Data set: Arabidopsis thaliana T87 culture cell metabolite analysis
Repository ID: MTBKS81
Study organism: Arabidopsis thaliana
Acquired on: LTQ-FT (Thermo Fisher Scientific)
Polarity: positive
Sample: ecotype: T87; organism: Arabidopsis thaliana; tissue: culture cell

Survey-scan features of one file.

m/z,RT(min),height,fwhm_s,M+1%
280.993,5.07,1.6e5,15,-
208.039,5.07,7.8e4,8,-
265.015,5.12,8.6e4,14,-
296.971,5.12,5.1e4,13,-
213.018,5.15,7.1e4,5,-
213.018,5.24,9.6e4,11,-
265.015,5.28,7.1e4,10,-
294.264,5.34,5.6e4,21,-
953.428,5.34,4.7e4,12,-
317.181,5.37,6.2e4,12,-
333.159,5.37,5.2e4,15,-
213.018,5.43,6.3e4,23,-
333.159,5.43,5.9e4,8,-
257.978,5.43,5.1e4,7,-
265.016,5.49,5.8e4,10,-
294.264,5.54,7.6e4,4,-
249.206,5.54,5.0e4,5,-
287.162,5.64,1.9e5,8,-
287.159,5.64,4.8e4,9,-
778.643,5.69,4.7e4,8,-
287.163,5.70,1.5e5,5,25
694.681,5.70,5.5e4,7,-
794.617,5.70,4.9e4,7,-
626.694,5.72,7.8e4,9,-
526.758,5.72,6.3e4,10,-
712.654,5.72,5.9e4,7,-
542.732,5.73,1.2e5,9,-
710.656,5.73,7.7e4,9,-
544.731,5.73,6.8e4,9,-
610.720,5.73,5.4e4,8,-
364.780,5.84,6.1e4,11,-
682.567,5.84,5.3e4,5,-
850.490,5.84,5.0e4,5,-
766.528,5.84,4.7e4,5,-
608.634,5.86,7.2e4,8,-
280.818,5.86,6.2e4,8,-
606.636,5.86,5.7e4,6,-
524.672,5.86,5.6e4,8,-
860.518,5.86,5.4e4,9,-
522.675,5.86,5.1e4,8,-
